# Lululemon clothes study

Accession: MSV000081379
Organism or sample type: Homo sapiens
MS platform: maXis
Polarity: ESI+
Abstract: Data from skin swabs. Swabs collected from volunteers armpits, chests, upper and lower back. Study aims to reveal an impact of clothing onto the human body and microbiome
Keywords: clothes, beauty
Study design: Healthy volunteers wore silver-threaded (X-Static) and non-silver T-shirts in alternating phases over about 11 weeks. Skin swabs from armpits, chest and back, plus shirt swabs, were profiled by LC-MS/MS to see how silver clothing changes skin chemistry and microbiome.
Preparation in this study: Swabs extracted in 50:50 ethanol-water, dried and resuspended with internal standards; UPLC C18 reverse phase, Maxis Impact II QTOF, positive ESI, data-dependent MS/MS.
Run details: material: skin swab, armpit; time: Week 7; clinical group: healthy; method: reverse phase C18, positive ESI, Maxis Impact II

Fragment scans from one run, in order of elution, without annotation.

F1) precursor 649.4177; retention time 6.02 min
121.101 [122]
133.103 [82]
147.120 [122]
149.094 [73]
153.158 [73]
159.118 [101]
161.133 [81]
162.020 [76]
162.142 [63]
163.116 [90]
163.146 [87]
164.114 [68]
173.063 [107]
173.127 [79]
189.164 [90]
191.178 [92]
213.162 [71]
452.372 [76]
528.389 [68]
632.426 [63]
647.410 [999]
649.415 [139]

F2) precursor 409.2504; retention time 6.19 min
83.097 [450]
85.029 [633]
109.102 [416]
135.121 [549]
137.133 [400]
138.133 [500]
145.064 [533]
148.055 [466]
149.131 [583]
151.102 [566]
174.129 [500]
190.949 [400]
217.077 [682]
257.256 [616]
259.112 [400]
263.257 [433]
287.255 [566]
353.263 [833]
383.163 [400]
389.193 [500]
405.177 [450]
409.249 [999]

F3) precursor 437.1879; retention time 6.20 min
109.108 [150]
123.084 [140]
129.067 [170]
147.076 [145]
207.054 [175]
223.987 [130]
225.150 [170]
241.992 [160]
243.170 [155]
261.177 [145]
295.180 [130]
350.224 [155]
365.156 [165]
370.261 [145]
376.197 [140]
401.163 [255]
419.174 [999]
420.147 [180]
420.174 [150]
421.225 [240]
435.152 [140]
437.187 [654]

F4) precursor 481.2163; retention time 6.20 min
99.050 [119]
116.070 [115]
159.037 [115]
225.153 [173]
241.151 [97]
251.084 [123]
259.170 [119]
261.173 [278]
270.188 [119]
287.189 [180]
297.007 [101]
313.191 [130]
323.208 [105]
331.206 [148]
348.994 [108]
357.226 [115]
376.251 [115]
401.264 [213]
402.257 [112]
412.932 [130]
419.271 [263]
481.217 [999]

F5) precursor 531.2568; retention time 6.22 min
142.943 [76]
162.101 [46]
230.991 [39]
239.063 [62]
259.128 [35]
275.189 [42]
303.206 [33]
321.245 [36]
337.204 [35]
379.239 [36]
393.266 [36]
394.483 [36]
411.307 [55]
412.315 [35]
427.320 [45]
443.291 [48]
451.300 [53]
470.324 [35]
528.337 [55]
529.258 [45]
529.347 [72]
531.257 [999]

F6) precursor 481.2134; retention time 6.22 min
187.027 [118]
207.054 [105]
223.140 [105]
225.145 [131]
233.069 [110]
243.160 [282]
287.191 [114]
301.139 [114]
305.199 [164]
315.234 [139]
331.218 [228]
332.213 [110]
357.238 [118]
359.242 [152]
375.243 [173]
393.262 [164]
399.244 [228]
401.260 [320]
401.355 [110]
419.268 [215]
420.266 [126]
481.216 [999]

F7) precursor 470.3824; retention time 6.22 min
95.091 [171]
109.100 [186]
133.968 [141]
144.099 [125]
153.129 [171]
172.998 [90]
231.109 [146]
254.081 [105]
256.222 [125]
310.310 [100]
329.225 [110]
339.149 [90]
357.139 [125]
372.156 [95]
427.201 [95]
433.289 [95]
453.331 [90]
464.684 [201]
467.353 [95]
468.353 [90]
468.383 [110]
470.380 [999]

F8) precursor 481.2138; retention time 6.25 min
119.074 [159]
138.133 [176]
221.123 [147]
225.151 [194]
233.067 [159]
237.131 [212]
241.153 [165]
243.164 [217]
277.189 [194]
279.182 [165]
306.220 [182]
331.223 [235]
358.881 [165]
367.301 [141]
375.245 [176]
389.272 [165]
399.909 [147]
401.262 [323]
419.268 [229]
462.677 [200]
479.347 [194]
481.214 [999]

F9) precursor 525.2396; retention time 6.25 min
83.882 [154]
129.053 [205]
183.173 [143]
184.075 [179]
207.054 [159]
217.053 [159]
223.133 [215]
225.151 [169]
251.083 [154]
254.892 [215]
259.080 [154]
259.157 [359]
269.178 [343]
305.151 [159]
357.226 [220]
401.260 [184]
419.268 [359]
445.284 [471]
463.295 [164]
507.994 [184]
522.594 [318]
525.238 [999]

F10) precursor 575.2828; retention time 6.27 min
117.111 [36]
123.079 [31]
243.211 [31]
265.100 [45]
285.130 [31]
287.137 [31]
301.134 [72]
302.146 [31]
309.116 [26]
349.165 [35]
377.149 [27]
394.686 [45]
412.306 [46]
417.006 [26]
419.951 [31]
455.337 [121]
456.198 [26]
495.322 [77]
498.173 [34]
556.471 [29]
572.268 [57]
575.285 [999]

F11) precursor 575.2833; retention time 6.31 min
143.108 [18]
162.119 [16]
209.076 [14]
221.079 [21]
221.137 [16]
239.097 [15]
265.105 [16]
297.264 [16]
301.148 [25]
302.147 [15]
319.218 [17]
335.204 [18]
364.246 [14]
455.333 [47]
456.333 [19]
494.064 [21]
495.331 [20]
495.387 [36]
496.329 [19]
497.396 [14]
527.354 [15]
575.283 [999]

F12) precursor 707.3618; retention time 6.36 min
243.117 [33]
245.068 [25]
253.212 [35]
296.842 [30]
339.216 [29]
363.141 [26]
406.090 [29]
421.221 [31]
492.989 [42]
515.337 [34]
559.495 [29]
574.193 [29]
587.410 [193]
588.413 [110]
595.347 [47]
603.409 [29]
606.443 [33]
623.635 [33]
627.458 [47]
664.348 [31]
695.413 [32]
707.359 [999]

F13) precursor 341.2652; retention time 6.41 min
220.044 [143]
252.975 [139]
259.757 [30]
274.183 [119]
303.161 [74]
303.209 [74]
316.013 [148]
339.158 [129]
339.208 [54]
341.264 [999]

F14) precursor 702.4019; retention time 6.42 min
233.063 [93]
269.233 [125]
287.183 [90]
305.113 [86]
373.152 [104]
396.190 [118]
409.157 [97]
425.191 [140]
489.304 [82]
490.304 [86]
498.243 [93]
501.181 [118]
558.106 [82]
568.884 [86]
580.950 [111]
587.400 [107]
605.421 [999]
606.426 [251]
607.478 [90]
621.368 [143]
681.394 [122]
700.248 [86]

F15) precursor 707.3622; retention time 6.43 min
89.061 [31]
101.058 [28]
198.892 [32]
227.035 [31]
237.189 [41]
239.083 [26]
287.164 [34]
339.153 [36]
346.101 [37]
396.313 [29]
453.145 [37]
471.327 [27]
526.957 [36]
546.164 [33]
587.412 [184]
588.415 [119]
604.263 [29]
607.432 [26]
620.299 [30]
629.487 [27]
659.189 [36]
707.360 [999]

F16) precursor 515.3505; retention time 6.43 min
97.008 [197]
105.073 [157]
143.111 [186]
162.028 [226]
163.027 [168]
179.049 [186]
319.303 [552]
327.306 [180]
328.305 [157]
344.303 [209]
377.284 [157]
395.303 [168]
397.309 [209]
412.342 [163]
413.325 [157]
442.194 [180]
459.325 [168]
468.815 [215]
499.326 [238]
512.339 [157]
513.366 [285]
515.349 [999]

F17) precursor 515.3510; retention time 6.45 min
89.065 [210]
97.088 [210]
133.085 [210]
135.123 [191]
162.021 [185]
164.060 [191]
259.167 [185]
294.313 [191]
332.164 [197]
335.216 [223]
374.463 [223]
394.315 [204]
395.297 [255]
407.730 [204]
433.221 [191]
435.699 [267]
457.315 [178]
468.286 [178]
481.522 [178]
498.316 [210]
513.500 [204]
515.346 [999]

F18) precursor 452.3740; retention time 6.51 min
76.966 [239]
109.100 [161]
113.137 [200]
121.101 [155]
156.071 [206]
163.142 [142]
171.081 [213]
203.144 [226]
239.169 [187]
259.164 [148]
283.163 [180]
357.170 [155]
369.208 [161]
380.160 [200]
388.173 [187]
390.350 [239]
402.251 [187]
402.762 [161]
415.180 [193]
433.196 [374]
434.211 [193]
452.374 [999]

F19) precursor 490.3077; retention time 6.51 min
89.050 [330]
143.096 [299]
161.139 [443]
168.996 [288]
210.118 [412]
212.137 [350]
238.046 [381]
245.146 [309]
283.158 [494]
283.263 [268]
287.202 [340]
301.167 [360]
325.217 [319]
363.290 [299]
408.304 [278]
475.801 [278]
483.315 [288]
487.362 [412]
487.804 [319]
488.266 [330]
488.389 [278]
490.312 [999]

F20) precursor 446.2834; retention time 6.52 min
89.063 [277]
95.081 [287]
123.053 [297]
133.094 [247]
166.091 [277]
178.115 [326]
188.104 [307]
240.097 [307]
309.189 [307]
332.178 [336]
352.205 [376]
367.218 [297]
375.210 [267]
377.207 [307]
404.827 [267]
415.280 [277]
420.724 [267]
443.339 [257]
444.232 [326]
444.264 [356]
444.295 [356]
446.286 [999]

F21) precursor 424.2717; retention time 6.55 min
85.026 [226]
98.985 [190]
129.835 [233]
130.087 [160]
177.109 [175]
239.151 [262]
243.115 [270]
247.181 [211]
247.240 [197]
250.864 [204]
254.145 [328]
290.095 [168]
303.269 [182]
308.794 [219]
313.681 [219]
324.326 [656]
367.282 [277]
402.327 [197]
407.333 [248]
413.277 [175]
422.240 [160]
424.277 [999]

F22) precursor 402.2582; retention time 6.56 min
175.085 [230]
214.167 [336]
233.079 [195]
261.101 [186]
265.155 [177]
271.152 [212]
296.287 [159]
299.897 [283]
307.173 [186]
309.193 [283]
310.276 [203]
336.361 [239]
346.243 [203]
351.111 [195]
383.155 [186]
384.142 [186]
385.181 [212]
387.365 [168]
399.014 [221]
400.254 [345]
400.310 [221]
402.258 [999]

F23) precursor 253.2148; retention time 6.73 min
104.947 [201]
105.071 [222]
107.087 [166]
109.104 [160]
111.116 [222]
115.075 [229]
128.078 [139]
141.098 [132]
151.107 [160]
166.129 [194]
177.926 [215]
179.142 [69]
213.934 [173]
217.198 [187]
223.806 [69]
223.925 [187]
231.089 [146]
235.203 [97]
249.119 [146]
253.213 [999]

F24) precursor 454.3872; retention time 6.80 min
85.029 [100]
86.031 [131]
144.096 [106]
151.097 [121]
184.074 [96]
218.084 [78]
227.128 [109]
253.241 [84]
293.298 [93]
311.224 [87]
340.265 [121]
342.248 [100]
375.205 [78]
381.263 [100]
394.234 [90]
395.307 [134]
396.305 [81]
409.222 [75]
415.175 [90]
426.740 [78]
452.204 [87]
454.389 [999]

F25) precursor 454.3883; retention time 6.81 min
80.051 [159]
85.027 [137]
86.033 [146]
111.118 [137]
145.107 [129]
183.009 [163]
189.022 [107]
193.129 [107]
201.162 [107]
214.881 [137]
227.242 [120]
323.097 [116]
383.201 [107]
403.317 [137]
416.176 [103]
435.136 [146]
435.219 [116]
436.679 [133]
439.175 [116]
451.208 [103]
452.205 [111]
454.388 [999]

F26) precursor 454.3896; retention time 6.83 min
85.028 [102]
85.101 [144]
107.071 [106]
111.114 [109]
130.148 [98]
168.148 [102]
171.071 [116]
250.258 [109]
255.191 [95]
293.291 [106]
309.186 [113]
337.209 [98]
339.318 [120]
368.225 [151]
380.925 [88]
385.177 [102]
396.313 [88]
409.262 [98]
417.205 [141]
421.193 [88]
451.205 [106]
454.388 [999]

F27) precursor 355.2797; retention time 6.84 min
115.092 [284]
117.053 [74]
123.115 [116]
169.138 [147]
179.174 [89]
213.183 [126]
245.212 [131]
263.251 [131]
310.300 [100]
310.346 [121]
336.317 [95]
339.333 [121]
340.357 [58]
341.287 [79]
347.671 [210]
353.150 [184]
353.214 [147]
355.279 [999]

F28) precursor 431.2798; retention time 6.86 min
100.084 [166]
115.075 [200]
125.065 [217]
129.047 [143]
135.114 [166]
136.006 [194]
141.164 [171]
177.080 [166]
201.044 [160]
244.072 [188]
271.148 [148]
281.182 [137]
327.155 [120]
329.186 [160]
333.191 [188]
385.107 [143]
393.200 [143]
412.848 [217]
415.174 [205]
428.773 [177]
429.282 [148]
431.280 [999]

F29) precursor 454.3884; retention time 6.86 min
85.027 [142]
85.103 [102]
109.102 [102]
135.117 [134]
144.101 [150]
147.115 [102]
207.115 [106]
237.159 [150]
251.081 [122]
275.283 [106]
297.179 [130]
316.173 [122]
385.176 [106]
386.159 [106]
396.325 [106]
397.210 [106]
409.271 [110]
439.222 [126]
439.305 [154]
445.917 [118]
449.186 [146]
454.387 [999]

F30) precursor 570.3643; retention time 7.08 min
89.065 [100]
111.117 [81]
128.155 [87]
133.090 [137]
179.049 [91]
221.109 [87]
226.951 [81]
227.062 [78]
233.064 [84]
289.163 [84]
298.172 [94]
311.247 [106]
312.259 [169]
313.261 [106]
333.177 [81]
347.734 [109]
355.235 [78]
461.266 [122]
524.784 [87]
548.476 [134]
559.388 [115]
570.369 [999]

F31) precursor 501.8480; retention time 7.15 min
89.057 [805]
133.085 [888]
149.131 [694]
177.112 [639]
179.049 [639]
184.075 [666]
221.139 [916]
235.203 [666]
254.054 [611]
260.921 [999]
264.196 [749]
268.026 [777]
289.071 [749]
303.120 [694]
304.241 [749]
338.132 [832]
378.295 [694]
423.166 [722]
435.358 [777]
480.260 [777]
494.336 [860]
499.383 [722]

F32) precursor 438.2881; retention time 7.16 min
85.102 [80]
89.060 [96]
133.085 [98]
167.099 [76]
174.090 [63]
177.113 [94]
197.105 [70]
197.225 [65]
208.128 [70]
211.051 [68]
232.123 [72]
254.139 [74]
283.176 [65]
307.191 [68]
308.221 [76]
329.193 [106]
329.684 [82]
395.969 [86]
427.794 [72]
428.307 [65]
435.785 [135]
438.288 [999]

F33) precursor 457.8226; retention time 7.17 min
99.110 [642]
102.062 [809]
133.089 [666]
141.164 [666]
163.140 [761]
167.091 [666]
177.115 [904]
183.104 [642]
187.157 [642]
215.145 [761]
233.040 [666]
277.097 [999]
307.187 [833]
311.178 [690]
351.199 [856]
352.205 [833]
413.303 [690]
449.310 [904]
449.824 [666]
450.319 [666]
455.310 [738]
457.822 [785]

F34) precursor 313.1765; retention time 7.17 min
75.072 [127]
126.136 [198]
136.051 [262]
148.167 [214]
153.124 [293]
161.086 [206]
185.157 [246]
207.055 [214]
218.040 [135]
221.087 [135]
227.089 [159]
231.095 [111]
262.216 [190]
268.277 [182]
271.051 [190]
279.233 [182]
280.232 [190]
293.188 [214]
311.154 [198]
311.191 [999]
311.253 [182]
313.178 [991]

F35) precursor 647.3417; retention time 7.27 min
137.093 [59]
155.193 [51]
183.006 [47]
195.027 [47]
237.066 [61]
251.138 [53]
263.244 [57]
285.186 [49]
311.178 [57]
316.108 [59]
334.246 [65]
348.261 [57]
425.080 [53]
464.238 [59]
468.250 [67]
473.084 [51]
527.392 [138]
528.402 [75]
529.407 [57]
567.381 [53]
644.450 [65]
647.340 [999]

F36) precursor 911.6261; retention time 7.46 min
85.101 [10]
178.112 [10]
221.079 [13]
279.109 [12]
327.209 [10]
344.337 [16]
359.844 [16]
420.229 [10]
464.122 [11]
537.644 [11]
583.296 [10]
610.683 [13]
646.479 [12]
717.421 [11]
891.645 [10]
893.400 [10]
906.736 [12]
907.670 [23]
908.685 [16]
909.520 [11]
909.797 [12]
911.627 [999]

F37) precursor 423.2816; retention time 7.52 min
97.102 [228]
115.109 [143]
144.077 [93]
173.153 [143]
177.114 [207]
195.102 [178]
195.125 [328]
231.040 [300]
266.145 [164]
282.821 [185]
283.176 [128]
293.152 [185]
309.158 [171]
354.312 [207]
371.239 [214]
385.189 [150]
405.364 [342]
406.327 [136]
406.367 [143]
408.759 [171]
420.771 [250]
423.280 [999]

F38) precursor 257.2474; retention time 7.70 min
89.059 [866]
95.083 [832]
103.072 [699]
106.063 [999]
154.970 [866]
158.864 [766]
211.795 [200]
228.886 [966]
233.903 [733]
251.911 [799]

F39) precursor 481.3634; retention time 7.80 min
127.970 [135]
128.107 [101]
189.112 [101]
192.996 [105]
209.013 [126]
239.147 [93]
255.155 [101]
313.949 [89]
339.212 [93]
368.271 [152]
401.264 [93]
411.230 [173]
436.345 [114]
443.384 [97]
455.254 [105]
456.061 [114]
458.131 [97]
463.397 [114]
466.992 [164]
479.307 [118]
479.359 [337]
481.362 [999]

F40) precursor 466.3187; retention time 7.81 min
115.116 [111]
150.127 [103]
183.208 [99]
197.093 [107]
250.151 [99]
253.285 [103]
313.300 [122]
327.227 [107]
331.198 [103]
339.278 [87]
359.190 [91]
371.240 [118]
380.190 [95]
407.318 [91]
422.345 [103]
427.287 [103]
429.274 [79]
430.318 [87]
450.389 [83]
451.370 [115]
463.401 [95]
466.322 [999]

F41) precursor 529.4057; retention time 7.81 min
109.096 [83]
117.946 [67]
123.095 [83]
133.089 [96]
151.117 [67]
155.983 [80]
162.020 [60]
183.084 [62]
198.123 [67]
219.132 [65]
239.070 [47]
239.143 [57]
290.107 [52]
298.271 [60]
353.195 [62]
401.296 [70]
450.359 [49]
459.333 [47]
472.214 [62]
481.363 [70]
514.387 [57]
529.408 [999]

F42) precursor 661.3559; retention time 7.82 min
117.094 [110]
145.062 [49]
145.131 [67]
157.122 [69]
201.103 [61]
278.198 [51]
319.226 [49]
329.161 [49]
406.215 [55]
410.775 [55]
437.296 [57]
541.405 [309]
542.342 [53]
542.406 [67]
554.378 [71]
583.403 [67]
583.927 [67]
593.441 [87]
623.443 [51]
658.470 [59]
659.549 [63]
661.357 [999]

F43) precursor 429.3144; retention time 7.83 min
81.063 [121]
116.015 [170]
133.973 [121]
175.122 [92]
177.032 [184]
268.295 [73]
269.302 [107]
324.288 [97]
324.338 [73]
326.282 [213]
326.308 [228]
327.307 [267]
328.353 [170]
369.305 [78]
373.680 [82]
410.440 [73]
412.281 [102]
413.294 [82]
415.057 [102]
425.282 [78]
427.345 [238]
429.313 [999]

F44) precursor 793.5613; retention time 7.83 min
117.096 [61]
166.058 [83]
173.152 [58]
175.127 [61]
202.986 [85]
217.106 [78]
254.219 [58]
283.186 [58]
290.064 [95]
306.827 [63]
320.266 [61]
545.366 [61]
603.433 [66]
605.563 [63]
654.337 [75]
660.976 [61]
669.415 [70]
673.496 [146]
693.502 [105]
698.427 [68]
756.331 [83]
793.570 [999]

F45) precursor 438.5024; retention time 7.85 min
105.071 [53]
131.084 [57]
151.071 [57]
162.876 [55]
207.115 [42]
298.310 [53]
317.282 [35]
321.114 [46]
353.290 [44]
369.263 [24]
419.372 [46]
421.279 [66]
436.356 [57]
438.505 [999]

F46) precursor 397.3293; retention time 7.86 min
95.082 [131]
138.133 [152]
161.134 [158]
190.939 [100]
217.197 [142]
227.182 [116]
281.012 [32]
334.301 [131]
338.384 [158]
352.390 [152]
355.802 [74]
364.392 [121]
375.832 [137]
380.203 [95]
382.405 [358]
393.082 [84]
395.292 [105]
397.331 [999]

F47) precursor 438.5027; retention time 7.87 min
179.174 [53]
180.997 [35]
184.897 [67]
190.960 [22]
270.247 [45]
299.263 [53]
325.292 [41]
355.411 [51]
371.136 [45]
394.357 [43]
396.210 [26]
396.313 [47]
438.500 [999]

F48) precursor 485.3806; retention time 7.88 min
89.061 [155]
115.111 [150]
184.072 [87]
215.092 [82]
230.148 [132]
233.119 [110]
247.083 [82]
254.256 [128]
257.263 [82]
327.317 [82]
353.263 [105]
363.115 [96]
366.012 [150]
367.206 [132]
405.384 [87]
425.733 [119]
437.250 [68]
461.060 [73]
482.356 [96]
483.378 [114]
483.450 [96]
485.383 [999]

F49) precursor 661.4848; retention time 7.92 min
99.078 [123]
110.095 [110]
117.090 [189]
176.146 [96]
186.131 [123]
250.839 [83]
253.188 [103]
269.208 [123]
371.232 [86]
386.833 [96]
427.359 [113]
467.334 [96]
485.919 [110]
542.409 [120]
583.884 [90]
623.472 [90]
636.463 [86]
639.411 [120]
641.431 [133]
659.449 [93]
659.942 [110]
661.489 [999]

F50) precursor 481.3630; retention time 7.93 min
95.045 [145]
101.062 [145]
115.111 [118]
117.090 [104]
165.125 [140]
173.154 [249]
175.132 [136]
193.060 [145]
225.050 [104]
231.162 [167]
233.184 [113]
239.144 [108]
280.260 [131]
291.205 [104]
309.943 [131]
311.231 [104]
326.306 [113]
365.312 [108]
425.257 [104]
462.422 [113]
479.352 [108]
481.363 [999]

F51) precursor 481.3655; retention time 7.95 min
81.023 [257]
115.112 [381]
117.092 [999]
121.097 [229]
173.152 [298]
174.155 [173]
175.132 [666]
231.194 [347]
234.156 [229]
251.804 [208]
289.243 [180]
291.212 [257]
326.302 [215]
349.258 [402]
367.266 [208]
387.267 [194]
407.307 [194]
422.432 [215]
445.254 [194]
462.326 [180]
479.281 [187]
481.364 [923]

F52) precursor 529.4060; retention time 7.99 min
107.057 [81]
124.987 [61]
173.051 [94]
233.042 [81]
249.185 [108]
254.253 [94]
257.272 [87]
272.235 [94]
285.237 [61]
313.265 [87]
316.275 [77]
438.283 [67]
439.389 [71]
449.401 [67]
495.337 [64]
496.272 [91]
498.506 [91]
526.420 [87]
526.911 [71]
527.360 [91]
527.439 [111]
529.407 [999]

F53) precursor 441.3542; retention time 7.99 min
121.097 [32]
135.116 [32]
147.122 [29]
162.908 [31]
175.021 [28]
187.143 [32]
201.095 [40]
201.114 [28]
257.237 [35]
270.319 [25]
285.247 [25]
297.800 [31]
396.817 [27]
401.053 [39]
406.427 [25]
421.262 [31]
422.661 [35]
438.499 [132]
439.343 [28]
439.455 [29]
439.507 [362]
441.356 [999]

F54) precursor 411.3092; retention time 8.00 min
97.100 [113]
173.014 [61]
228.080 [209]
268.306 [122]
332.159 [83]
356.189 [79]
363.935 [135]
364.410 [144]
366.411 [170]
378.406 [79]
381.216 [61]
383.206 [96]
391.807 [131]
394.402 [292]
395.402 [240]
396.421 [532]
397.424 [74]
398.779 [61]
400.037 [61]
409.416 [96]
411.308 [999]

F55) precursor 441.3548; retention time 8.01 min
109.102 [38]
177.124 [26]
242.286 [89]
273.182 [35]
306.907 [41]
314.814 [23]
361.333 [25]
369.311 [33]
371.166 [25]
381.360 [31]
394.448 [25]
421.237 [40]
423.263 [51]
423.349 [31]
424.439 [45]
425.125 [36]
426.325 [41]
431.745 [36]
438.504 [160]
439.295 [35]
439.505 [253]
441.355 [999]

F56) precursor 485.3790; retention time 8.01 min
81.031 [200]
95.081 [103]
101.104 [84]
115.113 [181]
118.096 [81]
119.087 [125]
173.153 [78]
175.137 [134]
175.163 [87]
191.125 [91]
231.193 [109]
233.173 [119]
291.211 [78]
361.235 [81]
373.244 [78]
387.278 [78]
424.025 [100]
429.278 [165]
446.336 [81]
477.965 [119]
482.365 [81]
485.380 [999]

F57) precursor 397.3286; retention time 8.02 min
89.965 [32]
95.052 [63]
107.965 [61]
114.090 [46]
130.057 [55]
156.100 [55]
172.988 [57]
215.056 [40]
231.252 [44]
237.100 [61]
257.218 [57]
297.298 [65]
338.372 [53]
373.206 [61]
374.195 [38]
376.197 [46]
380.384 [36]
381.881 [49]
382.406 [89]
395.235 [70]
395.291 [36]
397.329 [999]

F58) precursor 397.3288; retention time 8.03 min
115.959 [74]
151.144 [71]
200.096 [93]
243.052 [49]
246.086 [66]
282.774 [44]
296.283 [69]
338.369 [88]
352.399 [71]
354.199 [55]
355.219 [52]
366.412 [88]
373.201 [88]
374.218 [52]
379.329 [93]
382.403 [156]
395.342 [55]
397.329 [999]

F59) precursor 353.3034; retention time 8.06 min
115.967 [145]
124.118 [126]
132.094 [118]
158.970 [126]
313.294 [46]
317.240 [80]
331.307 [76]
333.293 [27]
335.307 [72]
351.305 [61]
351.346 [42]
353.302 [999]

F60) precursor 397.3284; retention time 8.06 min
80.948 [147]
109.102 [115]
115.073 [186]
121.099 [141]
171.001 [179]
186.953 [147]
195.011 [154]
215.025 [122]
221.228 [141]
242.839 [122]
271.792 [147]
296.291 [128]
322.318 [109]
329.245 [135]
350.369 [128]
350.969 [154]
365.038 [109]
373.230 [154]
379.334 [186]
379.784 [230]
391.212 [141]
397.331 [999]

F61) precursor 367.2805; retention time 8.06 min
196.122 [170]
203.009 [135]
285.894 [177]
299.143 [213]
350.182 [149]
352.179 [120]
352.403 [198]
364.833 [42]
365.107 [120]
365.282 [99]
367.284 [999]

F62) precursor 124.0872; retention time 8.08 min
123.096 [486]
124.088 [999]

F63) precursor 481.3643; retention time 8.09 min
134.100 [126]
156.101 [168]
157.003 [36]
184.078 [96]
203.179 [180]
212.242 [191]
233.153 [150]
242.842 [144]
313.206 [120]
357.284 [191]
422.188 [108]
443.167 [138]
479.279 [120]
479.352 [263]
481.370 [999]
